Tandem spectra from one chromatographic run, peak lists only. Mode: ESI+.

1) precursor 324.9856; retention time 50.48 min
(111.1108,46) / (191.2093,85) / (213.2177,78) / (229.2267,46) / (233.1877,47) / (264.1583,98) / (265.2482,173) / (266.8212,56) / (279.3028,76) / (283.2711,114) / (289.3148,229) / (306.3356,317) / (307.3537,999) / (308.3130,52)

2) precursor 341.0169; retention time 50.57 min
(81.0322,143) / (83.0585,81) / (85.0528,41) / (95.0678,226) / (97.0634,180) / (109.0693,137) / (111.1347,133) / (122.9997,110) / (137.0863,65) / (265.2399,52) / (281.1714,77) / (323.3711,142) / (325.0281,999) / (326.0121,58)

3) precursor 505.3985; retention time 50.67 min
(263.2774,53) / (319.3408,37) / (391.2717,42) / (412.8581,38) / (429.2944,46) / (445.4348,73) / (446.6996,51) / (447.4396,172) / (469.5370,50) / (486.6609,95) / (487.4491,999) / (488.3294,266) / (489.5692,46) / (496.8837,143)

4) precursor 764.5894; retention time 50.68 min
(184.0734,999) / (579.5250,104) / (623.5020,147) / (666.4604,49)

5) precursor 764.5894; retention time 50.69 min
(183.9710,64) / (577.5757,74) / (578.5724,100) / (579.5663,493) / (623.5563,235) / (706.5717,999)

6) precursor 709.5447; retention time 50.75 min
(184.0737,999) / (185.0773,334) / (186.0781,236)

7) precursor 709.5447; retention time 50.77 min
(183.9874,999) / (184.9808,327) / (185.9780,197)

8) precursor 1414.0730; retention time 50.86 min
(706.6860,972) / (707.5867,999) / (708.5435,221) / (720.6061,123) / (721.5996,154) / (722.6076,34) / (889.6206,46) / (890.6478,73) / (1354.0565,41)

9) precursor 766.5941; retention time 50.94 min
(146.9819,428) / (184.0734,999) / (185.0768,70) / (375.2519,32) / (561.4877,206) / (583.4703,620) / (625.5150,79) / (668.4606,73) / (707.4614,275)

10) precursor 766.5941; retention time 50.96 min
(184.0344,78) / (375.3247,38) / (392.3394,32) / (583.5663,255) / (625.5990,276) / (668.6045,66) / (707.5796,999) / (708.6186,631) / (728.6750,39) / (748.6691,52)

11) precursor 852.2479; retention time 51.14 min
(355.0474,744) / (356.1422,386) / (357.0678,515) / (371.0638,191) / (373.1415,161) / (429.1202,166) / (445.1068,156) / (447.1599,193) / (505.1141,167) / (579.1332,180) / (652.6072,386) / (653.6227,745) / (816.6492,359) / (817.2708,999)

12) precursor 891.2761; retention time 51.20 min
(286.8909,167) / (590.6517,100) / (728.6597,999) / (729.6674,720) / (732.6378,96) / (790.5672,103) / (803.5614,312) / (804.6052,129) / (805.6012,125) / (806.6034,103) / (831.6678,104) / (833.7603,94) / (872.7337,265) / (873.7649,417)

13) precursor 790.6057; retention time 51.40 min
(184.0131,207) / (603.6125,88) / (604.7015,156) / (605.6429,809) / (649.6210,224) / (692.6001,69) / (730.6035,38) / (731.7124,95) / (732.6542,999) / (772.7031,45)

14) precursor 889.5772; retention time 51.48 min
(95.0854,212) / (184.0735,995) / (219.9597,214) / (273.9335,243) / (289.2535,999) / (297.0361,206) / (317.0640,394) / (341.3058,571) / (345.2787,968) / (460.4702,256) / (629.5514,861) / (690.4425,321) / (726.5971,329) / (885.4395,208)

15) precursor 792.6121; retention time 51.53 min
(146.9820,138) / (184.0735,999) / (185.0774,86) / (186.0780,31) / (587.5039,72) / (609.4860,220) / (651.5284,42) / (733.4786,99)

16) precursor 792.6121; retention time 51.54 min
(184.0117,209) / (401.3666,40) / (605.6219,31) / (607.7208,78) / (609.5789,196) / (651.6185,186) / (732.5040,52) / (733.5862,872) / (734.6427,999) / (754.7300,30) / (774.7977,92)

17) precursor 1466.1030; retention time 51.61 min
(732.6551,597) / (733.6246,999) / (734.5695,518) / (746.6221,73) / (747.6313,134) / (748.6423,79) / (915.6416,30) / (916.6520,57) / (917.6635,41) / (1407.1477,50)

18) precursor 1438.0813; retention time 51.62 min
(706.5861,967) / (720.5774,123) / (732.6022,999) / (746.6278,140) / (889.6156,58) / (915.6218,71) / (1379.0232,54)

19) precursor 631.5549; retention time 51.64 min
(145.0347,128) / (163.1107,228) / (175.1324,139) / (267.2827,207) / (268.2721,161) / (271.2455,193) / (272.2614,157) / (289.2554,275) / (290.2534,265) / (342.3789,152) / (345.3367,689) / (346.3449,999) / (347.3217,199) / (556.6503,255)

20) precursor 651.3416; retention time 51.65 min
(277.2855,127) / (295.2799,999) / (322.0358,571) / (341.3695,80) / (595.5120,32) / (633.0391,84) / (634.2910,906)

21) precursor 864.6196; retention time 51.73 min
(540.6600,224) / (653.6573,191) / (679.7054,250) / (702.8127,31) / (733.7833,47) / (754.7995,30) / (806.6738,999) / (846.6882,50)

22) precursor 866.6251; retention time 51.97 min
(522.6296,61) / (523.6077,111) / (524.7027,134) / (540.7509,440) / (541.7116,682) / (542.6444,999) / (655.7866,51) / (681.8056,112) / (702.9084,40) / (703.8928,71) / (704.6849,139) / (807.6307,104) / (808.7686,295) / (848.9276,154)

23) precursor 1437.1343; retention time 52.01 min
(705.6297,621) / (719.6431,34) / (732.6063,999) / (746.6180,87) / (915.6484,867) / (916.6454,35)

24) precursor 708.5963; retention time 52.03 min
(124.9999,66) / (184.0734,999) / (185.0770,322) / (186.0778,215)

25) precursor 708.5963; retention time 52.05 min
(183.9642,999) / (184.9667,350) / (185.9825,169) / (689.6609,38) / (690.6913,34)

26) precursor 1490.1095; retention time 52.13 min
(732.5995,903) / (746.6099,129) / (758.5956,999) / (772.6121,147) / (915.6385,50) / (941.6443,45) / (1431.0337,54)

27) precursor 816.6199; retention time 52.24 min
(184.0793,214) / (629.7053,131) / (630.6672,148) / (631.6293,999) / (633.6262,171) / (675.7950,32) / (718.5850,123) / (757.5510,626) / (758.6598,541) / (798.7159,75) / (799.7088,103)

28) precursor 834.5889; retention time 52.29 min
(183.9791,999) / (184.9698,217) / (185.9789,82) / (207.9145,41) / (627.5999,70) / (649.6028,259) / (747.5327,92)

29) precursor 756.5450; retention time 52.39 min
(184.0139,99) / (571.5622,47) / (572.5717,194) / (573.5625,165) / (695.5873,91) / (696.6047,999) / (697.5539,864)

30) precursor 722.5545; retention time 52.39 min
(125.0000,45) / (146.9820,64) / (184.0735,885) / (185.0772,173) / (186.0781,41) / (722.5551,999)

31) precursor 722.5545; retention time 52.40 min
(184.0005,999) / (184.9856,223) / (185.9512,52) / (361.2691,96) / (362.2653,283) / (364.2430,38) / (597.5576,308) / (598.5474,390) / (704.5814,55)

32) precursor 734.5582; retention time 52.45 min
(184.0216,999) / (185.0075,260) / (186.0180,110)

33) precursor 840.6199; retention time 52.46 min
(629.6547,83) / (653.5779,92) / (654.7225,200) / (655.6171,999) / (755.5844,57) / (781.6273,46) / (782.6117,619)

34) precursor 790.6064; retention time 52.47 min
(183.9668,346) / (524.3774,43) / (591.5999,127) / (603.5979,54) / (604.6700,77) / (605.6268,514) / (649.5891,150) / (692.5541,84) / (730.6006,63) / (731.6978,57) / (732.6251,999) / (733.2683,38)

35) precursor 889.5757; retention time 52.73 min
(95.0853,49) / (109.1012,33) / (203.0528,67) / (265.0080,65) / (283.0191,999) / (284.0226,278) / (285.0234,177) / (606.5527,35) / (607.5572,85)

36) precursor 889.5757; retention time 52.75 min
(282.9446,999) / (283.9795,296) / (284.9703,213) / (341.3130,37) / (583.3588,49) / (605.5615,86) / (606.5957,129) / (607.6121,354) / (627.6140,85) / (628.6403,126) / (629.6225,739) / (647.6538,37) / (830.6444,33) / (871.7708,68)

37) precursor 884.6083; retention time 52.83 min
(310.0948,97) / (476.4040,56) / (478.4915,119) / (502.3740,460) / (503.3929,98) / (504.4507,88) / (604.3940,66) / (627.3970,41) / (628.3438,320) / (759.7942,42) / (824.5297,999) / (825.6193,65) / (826.6426,56) / (866.7836,88)

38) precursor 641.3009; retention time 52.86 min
(249.1971,65) / (267.2440,999) / (340.0372,461) / (623.6050,220) / (624.3914,975)

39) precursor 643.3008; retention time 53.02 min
(249.1405,51) / (267.2313,582) / (268.2265,149) / (269.2375,223) / (340.1387,75) / (341.1548,53) / (342.0459,174) / (624.6216,48) / (626.2307,999)

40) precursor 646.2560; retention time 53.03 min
(164.1297,88) / (314.3060,96) / (360.4068,87) / (363.3096,79) / (586.6375,178) / (588.4711,187) / (589.4738,80) / (600.6215,80) / (601.6721,95) / (609.4598,97) / (610.6938,178) / (627.7036,669) / (628.6240,999) / (629.5294,574)

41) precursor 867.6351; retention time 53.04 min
(585.3682,36) / (607.7990,39) / (655.9017,51) / (656.7104,136) / (682.7054,43) / (684.5168,31) / (807.5594,90) / (808.6973,201) / (809.6953,999) / (849.6113,111)

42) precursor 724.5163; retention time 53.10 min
(183.9863,133) / (184.9784,52) / (185.9762,51) / (266.2404,34) / (267.2961,37) / (359.2577,211) / (360.2414,383) / (361.2537,189) / (364.2701,839) / (365.2596,999) / (366.2562,474) / (599.6157,58) / (705.5848,206) / (706.5715,378)

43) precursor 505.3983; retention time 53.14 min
(237.2013,43) / (335.1291,55) / (417.4755,46) / (431.5120,50) / (445.4342,165) / (446.4140,169) / (447.4246,160) / (449.4918,94) / (459.4905,61) / (469.5128,45) / (486.6733,183) / (487.5146,999) / (488.4687,226) / (497.0977,102)

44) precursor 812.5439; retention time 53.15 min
(184.0140,258) / (185.0064,107) / (186.0134,74) / (341.3307,32) / (627.6259,999) / (671.5921,236) / (753.6354,30) / (769.5355,288)

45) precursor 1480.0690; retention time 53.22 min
(720.6868,606) / (721.6329,979) / (722.6812,540) / (734.7236,77) / (735.7509,111) / (736.7195,59) / (758.6252,560) / (759.6241,999) / (760.5890,680) / (772.6669,76) / (773.6923,201) / (774.6783,133) / (904.7246,60) / (1421.0490,138)

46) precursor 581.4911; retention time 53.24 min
(183.1515,55) / (197.0161,66) / (239.2048,55) / (261.2074,65) / (265.2340,77) / (267.2095,147) / (279.2171,999) / (281.2241,58) / (283.2153,55) / (489.5684,122) / (545.5693,57) / (562.6194,81) / (563.5122,457) / (564.6201,80)

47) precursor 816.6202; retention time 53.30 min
(183.9775,73) / (605.6034,999) / (617.7415,41) / (629.7328,78) / (630.6816,86) / (631.6702,598) / (675.6406,52) / (718.6057,79) / (756.6127,52) / (757.5954,263) / (758.6615,377) / (798.7034,32) / (799.7651,39)

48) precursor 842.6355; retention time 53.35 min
(184.0087,218) / (586.2848,31) / (631.7678,43) / (655.6254,160) / (656.7175,187) / (657.6472,999) / (659.6290,37) / (782.6197,92) / (783.5812,193) / (784.6697,559) / (824.7125,60)

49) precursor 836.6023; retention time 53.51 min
(183.9953,999) / (184.9754,255) / (185.9727,66) / (207.9222,31) / (651.5541,483) / (738.6094,37) / (749.5946,84)

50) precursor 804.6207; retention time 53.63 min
(146.9820,173) / (184.0735,999) / (599.5043,58) / (605.5510,157) / (621.4861,419) / (745.4802,72)

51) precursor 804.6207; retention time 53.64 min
(183.9920,46) / (605.6432,411) / (621.5858,71) / (744.7567,59) / (745.6144,368) / (746.6599,999)

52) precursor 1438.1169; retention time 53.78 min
(690.6349,47) / (691.9208,86) / (692.6784,999) / (706.7178,109) / (746.6776,760) / (747.6658,69) / (760.6771,158) / (875.8281,32) / (929.7457,115) / (1379.1646,60)

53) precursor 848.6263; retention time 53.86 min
(120.9660,152) / (124.0370,158) / (184.0733,381) / (185.0768,49) / (207.9984,34) / (222.0141,999) / (341.3049,99) / (463.2242,41) / (627.5345,219) / (649.5175,614) / (665.4410,115) / (667.5365,33) / (747.4911,172)

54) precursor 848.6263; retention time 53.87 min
(221.9604,276) / (564.5188,75) / (605.6545,115) / (627.5408,153) / (649.5658,595) / (663.5679,338) / (665.5153,121) / (707.7189,73) / (747.5135,999) / (750.6559,91) / (788.7547,89) / (789.5625,107) / (790.6018,277) / (830.7820,151)

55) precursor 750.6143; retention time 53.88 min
(184.0735,999) / (185.0772,390) / (186.0780,441) / (187.0817,91)

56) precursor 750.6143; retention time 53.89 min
(184.0192,260) / (185.0254,130) / (186.0116,109) / (359.3208,74) / (360.3137,139) / (361.3638,81) / (375.4615,58) / (389.4448,97) / (390.3621,326) / (391.3192,406) / (392.3486,244) / (393.4235,78) / (609.6313,999) / (732.6411,184)

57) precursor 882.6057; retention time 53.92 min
(184.0734,999) / (227.2010,239) / (255.2326,284) / (256.2354,132) / (283.2646,277) / (284.2660,192) / (308.0052,210) / (311.2933,168) / (312.2979,151) / (478.3275,117) / (502.3283,231) / (504.3444,164) / (528.3475,126) / (795.4911,432)

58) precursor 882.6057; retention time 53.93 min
(255.2149,136) / (283.3097,183) / (311.3766,171) / (313.3246,100) / (478.3588,213) / (502.3571,245) / (600.3330,170) / (626.1742,413) / (699.6801,165) / (795.5632,658) / (822.6672,999) / (823.5555,554) / (848.8064,101) / (864.7949,161)

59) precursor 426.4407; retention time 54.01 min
(174.1896,80) / (198.2154,166) / (212.2471,62) / (268.2762,88) / (296.3607,999) / (298.3429,64) / (300.3455,111) / (322.9069,50) / (354.3530,53) / (356.4343,276) / (368.3570,56) / (370.6968,49) / (384.4532,72) / (390.6590,72)

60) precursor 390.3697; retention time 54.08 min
(207.0701,48) / (257.8833,32) / (277.3157,45) / (292.2859,999) / (293.2471,44) / (310.1891,34) / (332.2986,30) / (334.1573,36) / (355.3514,35) / (371.3618,34) / (372.2780,295) / (373.3249,103)

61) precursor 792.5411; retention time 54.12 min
(184.0402,250) / (606.7261,86) / (607.7023,190) / (651.6446,999)

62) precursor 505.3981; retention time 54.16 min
(251.1878,39) / (351.3338,39) / (439.4795,53) / (445.4973,119) / (447.4691,119) / (449.5392,61) / (459.3889,47) / (469.5387,64) / (470.4213,36) / (486.6897,167) / (487.5813,999) / (488.5324,209) / (496.1376,50) / (496.9394,39)

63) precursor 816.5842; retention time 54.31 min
(184.0367,999) / (506.4467,34) / (550.4081,169) / (605.6485,124) / (631.6667,461) / (674.6528,58) / (675.6393,140) / (718.6090,35) / (755.6430,68) / (756.6378,739) / (757.5987,811) / (772.6428,73) / (773.6231,105)

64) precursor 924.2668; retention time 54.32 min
(149.0442,98) / (184.0739,88) / (223.0629,78) / (225.0431,99) / (267.0004,150) / (281.0507,267) / (283.0189,229) / (285.0096,308) / (286.9909,999) / (299.0630,184) / (341.0168,315) / (355.0701,921) / (359.0298,267) / (429.0953,105)

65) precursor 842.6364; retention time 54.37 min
(104.1067,67) / (146.9821,108) / (184.0735,999) / (306.0096,73) / (307.0101,41) / (308.0053,609) / (310.0032,157) / (462.3385,59) / (464.3493,179) / (535.5070,42) / (657.5751,237) / (659.5046,137) / (701.5422,32) / (783.5203,92)

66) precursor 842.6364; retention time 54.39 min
(183.9758,33) / (307.9922,35) / (462.4362,35) / (464.4222,185) / (535.6064,54) / (655.7276,115) / (656.7153,206) / (657.6725,999) / (659.6448,35) / (701.6650,76) / (782.6097,64) / (783.6211,342) / (784.6830,219) / (824.6619,53)

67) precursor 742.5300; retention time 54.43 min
(184.0169,170) / (601.5498,999) / (682.5636,248) / (683.5361,97)

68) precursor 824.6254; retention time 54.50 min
(184.0190,224) / (222.0348,43) / (625.6114,394) / (639.5948,999) / (683.6972,57) / (723.5764,83) / (726.6158,46) / (742.6419,268) / (764.5899,37) / (765.5803,219) / (766.6139,656) / (806.7784,126) / (807.6204,34)

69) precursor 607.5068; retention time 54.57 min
(135.0420,50) / (149.0681,35) / (261.2619,51) / (265.2554,105) / (266.2519,90) / (267.3213,70) / (268.3267,31) / (279.2662,999) / (291.2918,30) / (309.3135,51) / (551.3917,161) / (589.6132,126)

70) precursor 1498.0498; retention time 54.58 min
(718.6943,76) / (731.6549,269) / (732.6665,832) / (746.7250,109) / (748.7113,212) / (749.6348,143) / (750.6254,128) / (766.6511,999) / (767.6152,493) / (780.7124,296) / (792.7521,106) / (915.7629,106) / (949.6985,313) / (950.7146,369)

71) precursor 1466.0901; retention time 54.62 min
(718.8058,248) / (719.7609,443) / (720.7894,192) / (731.7941,397) / (732.7064,962) / (734.6567,999) / (735.7455,447) / (746.7151,288) / (747.6761,188) / (748.6825,294) / (792.6498,158) / (917.7565,683) / (918.7643,506) / (1407.2739,92)

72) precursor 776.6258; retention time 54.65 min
(124.9998,74) / (184.0734,999) / (185.0771,169) / (186.0779,146)

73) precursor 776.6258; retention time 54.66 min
(184.0167,106) / (390.4061,36) / (577.5971,637) / (591.6268,999) / (607.5773,68) / (635.6351,103) / (717.4599,44) / (718.6629,126)

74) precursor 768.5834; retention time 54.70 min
(183.9830,999) / (184.9610,115) / (527.3424,58) / (627.5931,48) / (708.5699,118) / (709.5264,122)

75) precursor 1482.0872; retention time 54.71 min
(716.7277,736) / (717.7375,771) / (736.7014,395) / (747.8130,673) / (748.7783,621) / (749.6904,332) / (764.7510,504) / (765.7238,503) / (766.6260,946) / (767.8096,999) / (1115.7986,505) / (1116.9026,659) / (1124.1910,576) / (1424.3627,369)

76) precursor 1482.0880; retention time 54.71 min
(98.9839,34) / (124.9999,125) / (184.0734,999) / (185.0767,108) / (397.0339,34) / (500.0581,31) / (657.6638,30) / (785.9312,37) / (861.7914,31) / (947.0811,37) / (1258.0752,33)

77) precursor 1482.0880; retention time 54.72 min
(716.7875,319) / (734.7474,480) / (735.7116,726) / (736.5682,361) / (745.8179,212) / (746.6497,512) / (747.6738,999) / (748.7386,593) / (749.6866,133) / (761.7297,210) / (764.7571,182) / (766.6973,399) / (1117.2144,98) / (1423.2120,150)

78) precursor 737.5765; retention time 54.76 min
(124.9999,34) / (184.0735,999) / (185.0770,366) / (186.0779,257) / (187.0813,31)

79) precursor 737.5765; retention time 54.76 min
(184.0158,999) / (185.0169,372) / (185.9936,266)

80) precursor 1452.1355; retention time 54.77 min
(718.6725,999) / (732.7548,105) / (734.6777,623) / (735.6970,43) / (748.7147,124) / (917.7272,84) / (1393.1055,45)

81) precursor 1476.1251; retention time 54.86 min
(734.6385,930) / (742.6219,999) / (748.6366,133) / (756.6366,134) / (917.6543,81) / (925.6625,49) / (1417.1740,56)

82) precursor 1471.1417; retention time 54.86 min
(98.9840,43) / (124.9999,120) / (184.0735,999) / (185.0771,174) / (186.0779,67)

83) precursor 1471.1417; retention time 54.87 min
(734.6819,430) / (735.7065,999) / (736.6814,940) / (737.6749,381) / (748.7003,58) / (749.6829,119) / (750.6954,145) / (751.6877,61) / (918.7869,52) / (919.7646,55) / (920.7323,39) / (1412.1537,65)

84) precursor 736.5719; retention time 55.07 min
(184.0036,999) / (185.0023,279) / (186.0058,124)

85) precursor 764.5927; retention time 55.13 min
(124.9998,31) / (184.0735,999) / (185.0771,422) / (186.0779,435) / (187.0814,93)

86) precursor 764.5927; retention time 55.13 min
(184.0059,999) / (185.0073,470) / (186.0185,497) / (187.0295,127) / (705.6592,80)

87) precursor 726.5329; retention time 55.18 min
(266.2458,31) / (361.3381,221) / (362.3073,370) / (363.3191,193) / (364.3210,846) / (365.2937,999) / (366.2863,413) / (601.6139,100) / (602.5699,34) / (707.6629,217) / (708.6325,276)

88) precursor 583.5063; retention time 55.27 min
(185.1588,42) / (201.1204,50) / (203.2094,80) / (267.3006,74) / (269.2174,129) / (271.3127,40) / (277.2343,62) / (279.2961,999) / (285.2284,116) / (287.2053,61) / (425.5151,42) / (491.5523,139) / (547.6930,48) / (565.6194,259)

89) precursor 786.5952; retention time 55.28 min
(184.0608,999) / (601.5924,33) / (602.6207,83) / (725.5839,156) / (726.6245,666) / (727.6216,89)

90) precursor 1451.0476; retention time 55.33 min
(361.3849,70) / (362.3168,126) / (364.3417,305) / (365.2934,218) / (583.5443,74) / (584.7966,102) / (585.6505,76) / (724.6726,408) / (725.6694,999) / (726.6570,888) / (727.6392,362) / (947.9257,124) / (948.8800,250) / (949.8910,139)

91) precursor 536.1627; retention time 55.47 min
(147.0659,133) / (149.0451,524) / (167.0558,68) / (221.0848,148) / (223.0642,107) / (225.0433,45) / (239.0955,44) / (281.0516,999) / (299.0620,765) / (326.9663,139) / (341.0183,153) / (344.9769,217) / (359.0292,119) / (415.0376,452)

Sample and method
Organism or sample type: Homo sapiens
Instrument: LTQ Orbitrap Velos
Sample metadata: time: 0 hours; method: lipidomics, positive mode; material: Calu-3 2B4 cells; treatment: mock infection
Project: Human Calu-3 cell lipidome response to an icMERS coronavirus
